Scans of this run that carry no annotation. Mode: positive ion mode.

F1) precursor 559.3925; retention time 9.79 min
(515.3205,1000); (499.9565,521)
(511.2177,409); (255.2444,394)
(457.2772,380); (557.2184,380)
(204.1395,338); (401.2086,338)
(499.3604,338); (538.5126,338)
(147.0878,324); (175.1176,324)
(557.3669,324); (117.0955,282)
(311.0070,254); (511.3831,254)
(552.1948,239); (312.8641,225)
(544.3562,225); (555.5007,225)

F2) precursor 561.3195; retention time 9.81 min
(559.3816,1000); (561.3232,982)
(559.5232,143); (519.2635,94)
(282.2721,63); (469.3204,48)
(479.3160,48); (267.1616,40)

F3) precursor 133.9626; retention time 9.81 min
(123.9636,1000); (133.9610,321)
(124.9702,117); (124.0103,105)
(91.0544,82); (124.0655,61)
(122.9638,47)

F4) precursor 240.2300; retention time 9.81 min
(89.0600,1000); (197.2149,962)
(126.0850,923); (198.2215,884)
(184.1999,769); (179.1831,692)

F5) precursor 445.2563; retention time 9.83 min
(443.3376,1000); (399.2327,796)
(262.1544,398); (401.2526,317)
(353.1965,296); (442.4255,265)
(135.0021,245); (400.2429,245)
(167.1066,214)

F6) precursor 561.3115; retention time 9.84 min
(559.3829,1000); (310.3109,266)
(559.5195,187); (515.3238,117)
(397.3679,109); (282.2826,104)
(479.3354,92); (473.2599,90)
(519.2589,82); (525.3435,82)
(327.3445,77); (85.0470,67)
(214.1364,62); (124.0879,57)
(280.2509,52); (301.1614,52)
(558.3975,52); (559.1042,52)
(405.2175,47); (487.9065,47)
(525.4647,47); (518.4562,45)
(559.1595,45)

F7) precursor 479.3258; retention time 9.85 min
(479.3263,1000); (98.9838,258)
(123.1188,80); (341.0519,50)
(268.9442,48); (240.1350,46)
(139.0159,44); (332.8242,44)
(203.1203,42); (81.0708,40)
(343.7972,40); (80.9421,38)
(124.9412,38); (435.3708,36)

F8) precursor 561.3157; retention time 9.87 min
(561.3229,1000); (559.3844,836)
(515.3148,162); (310.3120,117)
(282.2814,88); (559.5226,88)
(124.0940,64); (522.2534,62)
(98.9842,58); (493.1345,47)
(519.2582,47); (559.1265,45)
(262.1754,41); (395.0234,39)
(459.2605,37)

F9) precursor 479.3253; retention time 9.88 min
(479.3258,1000); (98.9857,471)
(435.3596,179); (311.1389,154)
(435.3914,151); (124.9357,135)
(261.1507,115); (477.3413,112)
(477.4177,90); (87.0443,87)
(127.0696,77); (369.8061,77)
(242.2861,74); (454.9901,70)
(298.9779,67); (116.9920,64)
(431.3428,64); (312.1391,58)
(267.1640,54)

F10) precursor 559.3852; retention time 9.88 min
(559.3792,1000); (515.3119,294)
(557.4344,135); (519.2682,132)
(556.7578,105); (557.3956,105)
(223.0544,98); (555.8602,98)
(260.1196,88); (445.2167,88)
(458.2864,88); (140.0452,84)
(556.4987,81); (87.0444,78)
(99.0796,71); (353.1957,71)
(299.6978,68); (556.4099,68)
(280.8100,64); (417.2425,64)
(557.2781,64); (203.1305,61)
(516.3204,61); (427.2805,57)
(342.7609,54)

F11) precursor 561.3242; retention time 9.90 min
(561.3197,1000); (559.3882,931)
(282.2790,264); (559.5115,121)
(153.0121,91); (310.3139,89)
(515.3291,77); (311.2914,72)
(559.2756,62); (226.1178,54)
(457.2706,54); (558.3773,54)
(518.9754,52); (480.3368,49)
(105.9885,47); (330.9778,47)
(351.3761,47); (495.2941,47)
(467.3880,42); (546.5115,42)

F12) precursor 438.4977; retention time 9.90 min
(98.9845,1000); (438.5030,377)
(98.0252,45); (87.0439,42)
(100.9871,40)

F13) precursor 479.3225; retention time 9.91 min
(479.3229,1000); (98.9847,169)
(124.9367,138); (89.0619,85)
(283.2627,76); (311.1317,76)
(255.2769,70); (267.1765,68)
(167.0410,62); (165.0835,59)
(434.9496,59); (477.3177,54)
(80.9488,51); (363.3778,48)

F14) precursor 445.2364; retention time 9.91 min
(445.2406,1000); (443.3369,280)
(399.2440,151); (310.9888,103)
(341.1996,100); (149.0211,80)
(313.2341,77); (406.9897,69)
(389.3214,66); (404.9576,66)
(425.3199,49)

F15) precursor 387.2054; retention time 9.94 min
(341.1979,1000); (385.2585,707)
(133.0845,374); (89.0577,320)
(168.0731,307); (283.1480,307)
(383.9165,307); (265.0210,293)
(369.1918,253); (342.6795,213)
(385.2922,213)

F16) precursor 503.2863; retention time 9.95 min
(503.2820,1000); (501.3733,143)
(501.3414,75); (457.2776,71)
(265.1720,67); (153.1718,62)
(489.2814,58); (183.0707,54)
(135.1200,48); (198.0865,46)
(437.1367,46); (227.1990,44)
(420.9431,40); (457.2544,39)
(501.5031,39); (399.2354,37)
(501.2974,31)

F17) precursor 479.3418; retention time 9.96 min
(98.9843,1000); (242.1755,484)
(124.9356,406); (133.0871,395)
(256.2658,330); (311.1274,319)
(174.9488,308); (431.3672,308)
(228.1570,297); (221.1135,286)
(87.0452,264); (399.4307,242)
(151.0979,231); (349.2380,209)
(477.2854,209); (411.1832,187)

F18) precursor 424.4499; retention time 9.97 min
(424.4546,1000); (228.2387,103)
(236.7441,85); (256.2437,65)
(203.1784,61); (223.1215,61)
(133.0845,51); (171.1423,51)
(364.9669,51); (312.7787,40)
(404.9927,40); (377.3279,38)
(200.2025,36); (181.1624,32)

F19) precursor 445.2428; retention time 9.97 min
(445.2408,1000); (443.3008,225)
(443.3329,138); (399.2352,78)
(443.7077,66); (311.1299,62)
(442.9852,52); (441.2650,50)
(442.3567,48); (375.2099,41)
(443.1872,37); (380.0048,33)
(308.9477,31)

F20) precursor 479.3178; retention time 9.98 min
(479.3247,1000); (98.9827,72)
(85.1037,51); (458.6838,48)
(124.9349,46); (435.3556,42)
(177.0739,41); (311.1269,41)
(437.3688,39); (431.3494,37)
(476.3051,35); (267.1693,34)
(434.3852,34); (477.3312,34)
(312.1443,30)

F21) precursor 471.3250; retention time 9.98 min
(471.3309,1000); (222.9774,78)
(430.2523,72); (468.4489,69)
(113.0599,60); (227.9501,60)
(469.2543,60); (450.9727,48)

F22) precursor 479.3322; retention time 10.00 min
(98.9831,1000); (311.1360,834)
(476.2995,487); (359.2275,449)
(124.9404,398); (103.0399,359)
(329.1299,346); (99.9919,321)
(262.8894,321); (139.1113,308)
(299.0620,308); (477.3501,295)
(423.6638,282); (133.0654,269)
(266.0540,269); (251.0452,257)
(435.3491,257); (309.7935,244)
(283.2481,231); (255.2224,218)

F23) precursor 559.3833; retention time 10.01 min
(559.3768,1000); (515.3229,198)
(519.2571,89); (556.3843,86)
(83.0840,84); (87.0461,84)
(124.0931,77); (371.2302,77)
(541.0449,74); (330.8467,69)
(457.2818,69); (495.3043,62)
(147.1185,59); (215.1756,59)
(333.2721,59); (469.3257,57)
(557.5342,54); (145.0865,49)
(344.9544,49); (402.2058,49)
(557.2050,49); (557.3546,44)
(556.5532,42); (557.4428,42)
(310.3004,40)

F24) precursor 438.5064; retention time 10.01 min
(98.9848,1000); (438.5044,981)
(87.0460,113); (436.3618,111)
(176.1435,83); (185.0220,73)
(113.1348,68); (80.9707,58)
(177.1017,58); (133.0855,56)
(93.9271,53); (201.1239,49)
(227.2003,47); (432.0953,45)
(203.1056,43); (357.1403,43)

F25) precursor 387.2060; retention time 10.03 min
(387.2007,1000); (385.2624,233)
(385.2969,184); (341.1928,73)
(341.1114,70); (89.0583,53)
(225.1097,49); (347.1187,49)

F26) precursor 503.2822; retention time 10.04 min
(503.2855,1000); (501.3760,318)
(457.2706,100); (85.1076,92)
(481.6978,83); (455.4139,77)
(458.2857,66); (500.3505,66)
(399.2308,63); (243.9407,57)
(459.2219,57); (501.3026,54)
(384.1798,52); (501.2392,49)

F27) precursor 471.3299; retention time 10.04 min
(471.3284,1000); (467.5528,96)
(162.1100,82); (432.2795,76)
(468.5307,76); (173.1121,59)
(425.2614,59); (468.3732,59)
(469.3557,51); (385.8223,48)

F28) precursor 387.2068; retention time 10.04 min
(385.2594,1000); (385.2887,613)
(219.9435,507); (316.9868,453)
(89.0587,360); (361.9524,333)
(232.8053,307); (284.1523,240)
(321.0613,240)

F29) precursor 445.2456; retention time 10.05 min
(445.2396,1000); (443.2935,207)
(399.2340,202); (443.3360,191)
(342.1996,81); (295.1915,76)
(107.9673,63); (341.1995,55)
(343.1775,55); (400.2351,52)
(442.4350,52); (429.0918,47)
(317.3195,44); (443.2133,44)

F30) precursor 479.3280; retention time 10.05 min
(479.3239,1000); (98.9861,178)
(311.1422,137); (124.9387,117)
(419.2417,84); (157.0883,63)
(297.1343,57); (477.3095,55)
(256.2976,47); (116.9948,43)
(477.2826,41); (274.8738,39)
(308.2972,39); (432.2154,35)
(435.3628,35); (151.0761,33)
(363.2443,33)

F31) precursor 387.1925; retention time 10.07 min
(385.2493,1000); (385.2873,543)
(341.1989,352); (346.9913,333)
(205.1921,200); (241.1372,190)
(133.0859,171); (321.1468,171)

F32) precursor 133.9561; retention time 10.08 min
(123.9643,1000); (133.9600,557)
(125.9632,86); (100.9497,83)
(105.9588,54)

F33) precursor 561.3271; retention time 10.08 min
(559.3777,1000); (561.3232,920)
(515.3203,123); (559.5123,106)
(282.3079,58); (558.3979,58)
(494.9848,52); (166.0729,50)
(507.3987,50); (532.5537,47)
(437.2324,45); (498.9343,45)
(286.1623,43); (299.3029,41)
(333.9964,41)

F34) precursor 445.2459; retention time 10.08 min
(445.2394,1000); (443.3037,243)
(272.1978,54); (399.2446,52)
(387.1797,47); (400.2470,43)
(375.0253,39); (443.1854,37)
(226.9504,34)

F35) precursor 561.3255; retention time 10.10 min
(559.3813,1000); (561.3253,937)
(559.5292,181); (515.3190,136)
(479.3227,60); (338.0699,54)
(359.1739,54); (310.3215,52)
(399.2328,50); (558.4521,50)
(289.1010,48); (309.1169,48)
(282.2711,47); (458.2844,47)
(453.2077,45); (558.7540,45)
(219.2122,43)

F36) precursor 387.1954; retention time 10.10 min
(387.1994,1000); (385.2555,416)
(341.1985,162); (385.2965,157)
(162.1393,91); (283.1503,84)
(240.0212,76); (329.1520,74)
(321.1740,58); (288.2259,41)

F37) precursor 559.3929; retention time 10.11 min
(557.3806,1000); (515.3169,985)
(556.3955,706); (482.8622,632)
(185.1140,603); (557.4382,573)
(479.3257,500); (556.5043,500)
(268.8365,426); (473.3143,382)
(540.4161,382); (556.3527,353)
(520.2466,338); (458.2775,309)
(320.2082,294); (519.2483,294)
(517.0076,279); (421.2376,265)
(429.3918,265); (459.2849,265)
(527.3276,265); (470.4704,250)
(557.5385,235)

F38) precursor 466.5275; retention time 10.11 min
(406.1171,1000); (464.3392,940)
(110.1082,879); (95.0857,788)
(168.0329,697); (464.5049,636)
(347.2390,606); (150.9996,546)
(434.2390,546); (239.1516,515)
(346.2405,485)

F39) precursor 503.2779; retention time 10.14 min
(503.2822,1000); (457.2743,227)
(501.3715,129); (437.1939,106)
(168.0749,84); (500.2845,74)
(399.2263,66); (169.1235,61)
(352.8987,61); (215.0716,58)
(158.9662,50); (452.8965,47)
(500.5908,47); (457.1820,45)
(433.9901,42)

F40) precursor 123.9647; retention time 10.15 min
(123.9641,1000); (92.9327,60)
(121.9690,47); (75.8960,42)
(94.0594,42); (84.0445,38)
(105.9548,34); (110.9445,34)
(106.0641,32)

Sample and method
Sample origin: Homo sapiens
Mass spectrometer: maXis
Study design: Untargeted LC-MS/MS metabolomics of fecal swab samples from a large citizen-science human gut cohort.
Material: feces
Extract: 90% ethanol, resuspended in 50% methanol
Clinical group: unhealthy (not otherwise specified)
Data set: AmericanGut3K dataset
